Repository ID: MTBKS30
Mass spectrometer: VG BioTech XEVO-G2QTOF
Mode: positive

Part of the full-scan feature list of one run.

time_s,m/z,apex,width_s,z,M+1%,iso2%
331,1054.378,5.6e2,1,-,-,-
331,1154.375,4.3e2,1,-,-,-
331,269.225,9.9e2,2,-,-,-
331,1171.377,6.6e2,1,-,-,-
331,608.141,4.8e2,1,-,-,-
331,526.275,6.8e2,1,-,-,-
331,763.144,4.7e2,1,-,-,-
331,247.167,7.4e2,1,-,-,-
331,634.302,6.2e2,2,-,-,-
331,201.164,4.7e2,4,-,-,-
332,547.211,8.7e2,2,-,-,-
332,1171.348,6.3e2,2,-,-,-
332,630.270,9.1e2,2,-,-,-
332,301.216,6.7e2,3,1,24,-
332,301.219,5.6e2,2,1,29,-
332,511.188,6.1e2,3,-,-,-
332,621.202,1.2e3,3,-,-,-
332,526.268,8.5e2,1,-,-,-
332,287.238,6.3e2,6,-,-,-
333,482.230,5.6e2,1,-,-,-
333,672.211,6.6e2,1,-,-,-
333,526.275,8.6e2,3,1,23,-
333,763.133,6.5e2,3,-,-,-
333,666.183,1.4e3,2,-,-,-
333,565.199,7.4e2,2,1,34,26
333,565.224,9.3e2,1,-,-,-
333,1250.336,6.1e2,1,-,-,-
334,510.175,9.4e2,1,-,-,-
334,607.150,6.6e2,1,-,-,-
334,627.166,1.2e3,1,-,-,-
334,499.202,6.2e2,1,-,-,-
334,259.206,8.2e2,4,-,-,-
334,627.153,1.2e3,2,-,-,-
334,524.260,6.8e2,2,-,-,-
334,673.213,7.8e2,3,-,-,-
335,625.268,5.6e2,1,-,-,-
335,449.109,5.6e2,2,-,-,-
335,511.194,5.6e2,3,-,-,-
335,607.155,4.6e2,2,1,53,-
335,639.189,4.3e2,1,-,-,-
335,491.169,7.1e2,3,-,-,-
335,626.263,6.4e2,1,-,-,-
335,209.117,6.4e2,3,-,-,-
335,1294.844,4.3e2,1,-,-,-
335,1295.492,5.1e2,1,-,-,-
335,529.212,5.4e2,2,-,-,-
335,529.189,6.8e2,1,-,-,-
336,565.213,1.2e3,1,-,-,-
336,1295.821,4.3e2,2,-,-,-
336,209.119,7.1e2,1,-,-,-
336,639.192,4.3e2,1,-,-,-
336,656.223,6.3e2,0,-,-,-
336,491.176,4.5e2,1,-,-,-
336,465.197,5.5e2,2,-,-,-
336,579.193,7.6e2,4,-,-,-
337,449.107,4.6e2,5,-,-,-
337,656.211,9.1e2,2,-,-,-
337,529.204,6.5e2,1,-,-,-
337,626.257,5.1e2,1,-,-,-
337,545.198,9.0e2,1,-,-,-
338,677.224,5.5e2,2,-,-,-
338,181.122,9.6e2,3,-,-,-
338,626.163,5.1e2,1,1,36,-
339,1289.822,8.0e2,1,-,-,-
339,1290.148,6.0e2,1,-,-,-
339,158.961,8.3e2,11,-,-,-
339,111.020,9.0e2,9,-,-,-
339,511.199,6.2e2,1,-,-,-
339,1291.171,5.5e2,1,-,-,-
339,646.267,9.7e2,3,-,-,-
339,648.285,5.1e2,2,-,-,-
339,967.377,4.2e2,2,-,-,-
339,967.634,7.0e2,1,2,68,-
340,1289.172,5.6e2,3,3,207,-
340,625.262,6.5e2,1,-,-,-
340,499.199,4.5e2,2,-,-,-
340,343.283,4.4e2,2,-,-,-
340,544.225,6.7e2,1,-,-,-
340,1290.502,1.1e3,3,-,-,-
340,1290.834,6.6e2,2,-,-,-
340,463.187,6.3e2,1,-,-,-
340,307.264,5.2e2,3,-,-,-
341,625.253,7.8e2,3,-,-,-
341,675.235,6.4e2,1,-,-,-
341,311.574,6.1e2,2,-,-,-
341,449.112,4.5e2,2,-,-,-
341,704.249,6.3e2,1,-,-,-
341,545.223,5.9e2,2,1,18,-
341,333.088,5.7e2,1,-,-,-
341,465.193,5.2e2,1,-,-,-
341,493.175,5.2e2,2,-,-,-
341,565.154,9.8e2,2,-,-,-
341,464.180,4.7e2,2,-,-,-
341,1290.184,5.3e2,0,-,-,-
341,455.277,4.7e2,2,-,-,-
342,544.228,9.5e2,1,-,-,-
342,312.571,7.5e2,1,-,-,-
342,481.187,7.0e2,1,1,42,-
342,549.230,4.5e2,1,-,-,-
342,565.147,1.4e3,3,-,-,-
342,704.264,5.4e2,1,-,-,-
342,481.194,8.5e2,1,-,-,-
342,674.218,6.4e2,1,-,-,-
342,465.181,4.3e2,1,-,-,-
342,549.215,7.8e2,4,-,-,-
342,621.161,5.8e2,4,-,-,-
342,512.187,8.0e2,2,1,13,-
342,300.655,5.8e2,2,-,-,-
342,481.178,5.3e2,1,-,-,-
342,572.248,4.4e2,2,-,-,-
342,503.221,6.7e2,0,-,-,-
342,279.649,6.3e2,2,-,-,-
342,333.087,8.5e2,3,-,-,-
343,618.315,1.4e3,3,1,35,-
343,525.267,7.9e2,3,1,33,-
343,647.278,6.7e2,2,-,-,-
343,512.204,5.8e2,1,-,-,-
343,493.182,4.8e2,2,-,-,-
343,595.186,5.7e2,3,-,-,-
343,544.224,9.6e2,2,-,-,-
343,495.202,4.2e2,3,-,-,-
345,679.400,4.6e2,2,-,-,-
345,163.041,4.5e2,3,-,-,-
345,483.241,5.2e2,2,-,-,-
345,379.339,5.0e2,2,-,-,-
345,606.237,8.5e2,3,-,-,-
345,377.317,4.7e2,2,-,-,-
345,646.263,4.7e2,1,-,-,-
345,395.331,1.0e3,2,-,-,-
345,661.396,7.3e2,3,-,-,-
345,692.229,1.3e3,2,-,-,-
345,643.386,7.1e2,3,1,37,-
345,672.206,6.8e2,1,-,-,-
345,528.203,5.0e2,1,-,-,-
345,549.204,4.7e2,1,-,-,-
345,377.322,4.4e2,1,-,-,-
345,643.394,4.7e2,3,-,-,-
346,504.209,8.5e2,3,-,-,-
346,493.188,4.4e2,1,-,-,-
346,529.216,1.0e3,1,-,-,-
346,574.264,4.5e2,1,-,-,-
346,528.186,4.3e2,1,-,-,-
346,672.216,6.2e2,1,-,-,-
346,504.220,8.6e2,2,-,-,-
347,579.187,6.8e2,1,-,-,-
347,510.184,6.7e2,2,-,-,-
347,431.222,1.0e3,4,1,38,-
347,449.241,7.4e2,1,-,-,-
347,606.231,6.4e2,2,-,-,-
347,541.227,5.2e2,1,-,-,-
347,579.196,4.9e2,1,-,-,-
347,548.205,4.6e2,1,-,-,-
347,530.220,6.4e2,1,-,-,-
347,640.196,4.5e2,1,-,-,-
347,449.233,1.0e3,3,-,-,-
347,541.217,6.6e2,1,-,-,-
347,674.235,5.8e2,1,-,-,-
348,599.212,7.8e2,1,-,-,-
348,747.131,7.1e2,1,1,27,-
348,493.188,1.0e3,2,1,39,-
348,1120.380,7.5e2,1,-,-,-
348,1217.348,4.5e2,1,-,-,-
348,1121.345,5.1e2,1,-,-,-
348,621.186,9.7e2,3,-,-,-
348,513.208,7.2e2,1,-,-,-
348,1039.405,5.3e2,1,-,-,-
348,650.210,9.8e2,1,-,-,-
348,640.210,4.6e2,1,-,-,-
348,563.210,4.2e2,1,-,-,-
348,459.165,9.0e2,1,-,-,-
348,1022.378,6.9e2,1,-,-,-
348,541.227,6.3e2,3,-,-,-
348,509.173,5.9e2,1,-,-,-
349,1121.328,4.3e2,1,-,-,-
349,1217.324,1.3e3,1,1,76,-
349,503.210,1.2e3,1,-,-,-
349,599.197,4.7e2,1,-,-,-
349,497.233,4.4e2,1,-,-,-
349,640.198,6.5e2,2,-,-,-
349,1141.368,5.0e2,3,-,-,-
349,675.232,5.1e2,2,-,-,-
349,1022.412,5.3e2,1,-,-,-
349,459.179,5.3e2,1,-,-,-
349,523.214,4.9e2,2,-,-,-
349,612.170,1.3e3,3,1,18,-
349,547.200,6.6e2,0,-,-,-
349,621.175,6.1e2,1,-,-,-
349,1040.418,6.4e2,1,-,-,-
349,1218.309,1.1e3,1,-,-,-
349,563.196,1.0e3,2,-,-,-
349,674.225,1.1e3,2,-,-,-
350,1022.389,9.6e2,2,-,-,-
350,1039.375,8.0e2,2,-,-,-
350,651.197,8.9e2,5,-,-,-
350,597.186,8.0e2,1,-,-,-
350,591.151,5.1e2,2,-,-,-
350,621.179,4.4e2,1,-,-,-
350,531.224,5.9e2,1,1,44,-
350,618.278,4.4e2,1,-,-,-
350,630.268,5.9e2,2,1,42,-
350,639.181,5.5e2,2,-,-,-
350,503.216,5.2e2,1,-,-,-
350,613.178,6.1e2,1,-,-,-
350,1040.375,4.4e2,1,-,-,-
350,1021.415,9.0e2,1,-,-,-
350,612.184,6.8e2,1,-,-,-
351,497.247,5.9e2,1,-,-,-
351,249.184,5.6e2,1,-,-,-
351,1218.288,5.3e2,1,-,-,-
351,1039.395,1.5e3,4,1,63,-
351,648.286,1.1e3,3,-,-,-
351,1219.317,7.5e2,3,1,32,-
351,249.191,4.7e2,1,-,-,-
351,459.165,9.7e2,5,1,27,-
351,497.236,9.3e2,3,-,-,-
351,493.186,8.1e2,4,-,-,-
351,1021.386,1.4e3,3,-,-,-
351,249.186,8.1e2,1,-,-,-
351,1217.297,1.0e3,2,-,-,-
351,648.301,4.8e2,1,-,-,-
351,1219.336,4.7e2,1,-,-,-
351,897.436,4.6e2,1,-,-,-
352,365.322,1.0e3,1,-,-,-
352,531.213,1.0e3,1,-,-,-
352,383.330,6.4e2,2,-,-,-
352,591.152,5.4e2,1,-,-,-
352,497.227,6.3e2,1,-,-,-
352,612.265,7.6e2,3,-,-,-
352,631.383,1.4e3,3,1,34,-
352,612.170,1.3e3,4,-,-,-
352,1040.410,7.0e2,2,-,-,-
352,1121.366,8.9e2,1,-,-,-
352,513.196,7.1e2,2,-,-,-
352,249.181,6.2e2,0,-,-,-
353,915.473,5.6e2,1,-,-,-
353,591.146,5.1e2,1,-,-,-
353,531.206,8.9e2,1,-,-,-
353,1039.396,8.1e2,1,-,-,-
353,1022.377,5.1e2,2,-,-,-
353,1217.328,1.1e3,4,-,-,-
353,1039.381,7.3e2,1,-,-,-
353,459.170,6.0e2,1,-,-,-
353,644.389,4.5e2,2,1,57,-
353,513.202,5.6e2,1,1,25,-
353,915.455,4.9e2,0,-,-,-
353,539.210,8.9e2,2,1,27,26
353,1140.396,5.9e2,1,1,29,-
353,749.137,4.2e2,1,-,-,-
354,1120.361,1.2e3,2,-,-,-
354,660.252,5.3e2,2,-,-,-
354,527.190,9.0e2,4,1,33,-
354,525.272,4.9e2,1,-,-,-
354,747.126,4.2e2,1,1,52,-
354,673.224,6.5e2,1,-,-,-
354,1120.383,5.7e2,1,-,-,-
354,531.210,4.8e2,1,1,33,-
354,539.213,4.7e2,1,-,-,-
355,692.229,8.0e2,2,1,26,-
355,459.166,4.5e2,2,-,-,-
355,269.226,7.4e2,3,-,-,-
355,633.295,5.0e2,3,-,-,-
355,692.241,4.9e2,1,-,-,-
355,747.134,4.8e2,1,-,-,-
355,632.304,5.9e2,1,-,-,-
355,512.202,1.2e3,1,-,-,-
356,673.211,6.2e2,2,-,-,-
356,1119.332,5.7e2,1,-,-,-
356,909.453,8.5e2,3,-,-,-
356,909.437,7.8e2,2,-,-,-
356,660.251,4.2e2,0,-,-,-
356,643.386,1.1e3,5,1,50,-
356,661.396,4.4e2,3,-,-,-
356,891.437,4.3e2,2,-,-,-
357,163.039,6.1e2,8,-,-,-
357,600.300,4.3e2,0,-,-,-
357,565.194,7.4e2,2,1,32,-
357,527.198,4.7e2,1,-,-,-
357,650.207,5.1e2,1,-,-,-
357,600.294,1.0e3,3,1,35,-
358,611.174,1.0e3,2,-,-,-
358,301.214,8.0e2,1,-,-,-
358,690.214,6.1e2,1,-,-,-
358,565.208,5.9e2,2,-,-,-
358,663.255,4.5e2,1,-,-,-
358,663.279,7.7e2,1,-,-,-
359,600.304,7.1e2,1,-,-,-
359,301.218,4.7e2,1,-,-,-
359,565.214,4.9e2,1,-,-,-
359,663.273,1.1e3,1,1,29,-
360,565.209,6.2e2,0,-,-,-
360,690.222,9.6e2,3,1,42,-
361,565.199,5.0e2,1,-,-,-
361,287.239,7.5e2,3,1,23,-
361,565.149,1.0e3,2,1,35,-
361,564.194,7.3e2,1,-,-,-
361,572.249,1.0e3,3,1,31,-
361,397.341,5.2e2,1,-,-,-
361,663.417,4.5e2,2,-,-,-
362,379.336,1.2e3,2,-,-,-
362,380.344,5.0e2,1,-,-,-
362,929.463,8.0e2,1,1,49,-
362,623.189,5.8e2,1,-,-,-
362,646.409,5.7e2,1,1,25,-
362,565.140,9.2e2,1,-,-,-
362,151.111,5.2e2,3,-,-,-
362,609.179,5.0e2,1,-,-,-
362,193.121,8.7e2,2,-,-,-
362,287.236,8.0e2,2,-,-,-
362,929.479,7.7e2,2,-,-,-
362,133.101,4.8e2,3,-,-,-
362,646.401,4.7e2,1,1,30,-
363,624.213,7.0e2,1,-,-,-
363,397.349,5.0e2,1,-,-,-
363,483.208,6.1e2,1,-,-,-
364,625.209,4.3e2,1,-,-,-
364,503.199,4.4e2,1,-,-,-
364,301.218,5.8e2,3,-,-,-
364,527.199,5.1e2,1,-,-,-
365,441.301,7.8e2,1,-,-,-
365,628.262,1.3e3,2,-,-,-
365,539.230,5.2e2,1,-,-,-
366,497.233,1.0e3,2,1,34,-
366,609.176,6.7e2,1,-,-,-
366,497.238,9.9e2,2,-,-,-
366,503.216,4.3e2,1,1,47,-
366,521.200,7.4e2,3,-,-,-
367,609.169,6.3e2,0,-,-,-
367,574.248,5.0e2,2,-,-,-
367,540.209,5.7e2,1,-,-,-
367,112.021,4.4e2,1,-,-,-
368,625.201,7.3e2,1,-,-,-
368,538.217,4.8e2,1,-,-,-
368,521.208,4.3e2,1,-,-,-
369,539.225,4.8e2,2,-,-,-
369,539.204,7.4e2,1,-,-,-
369,509.178,5.9e2,1,1,36,-
369,497.226,5.8e2,1,-,-,-
369,625.198,4.3e2,1,-,-,-
369,287.237,5.6e2,4,-,-,-
370,269.224,4.3e2,1,-,-,-
370,634.306,6.3e2,3,-,-,-
370,110.019,4.4e2,7,-,-,-
370,441.299,5.8e2,3,-,-,-
371,226.181,6.0e2,2,-,-,-
371,634.311,8.2e2,1,-,-,-
371,497.218,5.4e2,2,-,-,-
371,423.282,4.3e2,1,-,-,-
372,511.209,9.1e2,1,-,-,-
372,688.258,7.8e2,3,-,-,-
372,512.204,5.0e2,1,-,-,-
372,493.182,4.7e2,1,-,-,-
372,541.204,1.1e3,1,-,-,-
372,634.304,6.5e2,2,-,-,-
372,511.198,1.4e3,3,1,35,-
373,650.303,7.4e2,2,-,-,-
373,639.175,1.0e3,2,-,-,-
374,712.182,6.4e2,2,-,-,-
374,1347.459,4.9e2,2,1,66,58
374,691.255,6.9e2,2,1,61,-
374,269.227,4.3e2,2,-,-,-
376,691.246,5.0e2,1,-,-,-
376,691.266,4.7e2,1,-,-,-
376,634.308,5.6e2,3,-,-,-
377,112.017,6.8e2,6,-,-,-
377,424.298,4.2e2,2,-,-,-
378,423.288,8.7e2,1,-,-,-
378,423.280,5.2e2,1,-,-,-
378,709.382,5.2e2,3,-,-,-
378,545.230,6.0e2,1,-,-,-
379,709.370,6.9e2,2,1,29,-
379,423.292,1.1e3,2,-,-,-
379,565.148,1.1e3,3,-,-,-
379,1070.399,5.7e2,2,-,-,-
379,441.301,4.9e2,2,-,-,-
379,570.234,4.4e2,2,-,-,-
380,572.251,1.2e3,3,-,-,-
380,573.257,5.0e2,1,-,-,-
380,545.210,6.0e2,1,-,-,-
380,203.180,6.1e2,2,1,19,-
381,570.235,4.8e2,1,-,-,-
381,163.038,4.5e2,4,-,-,-
382,572.253,4.9e2,1,-,-,-
382,528.290,4.7e2,1,-,-,-
383,529.210,4.8e2,1,-,-,-
383,528.295,6.6e2,1,-,-,-
384,565.208,8.0e2,1,-,-,-
384,528.303,5.2e2,1,-,-,-
384,521.196,7.5e2,3,-,-,-
384,511.193,6.8e2,4,-,-,-
384,449.112,4.3e2,1,-,-,-
385,466.231,1.2e3,2,-,-,-
385,565.209,1.1e3,2,1,32,9
385,500.262,6.7e2,3,-,-,-
385,241.217,4.7e2,2,-,-,-
385,654.271,1.4e3,1,-,-,-
385,276.624,6.8e2,2,2,28,-
385,676.235,4.5e2,1,-,-,-
385,689.311,1.1e3,3,1,48,-
385,673.290,6.7e2,1,-,-,-
385,655.278,6.5e2,2,-,-,-
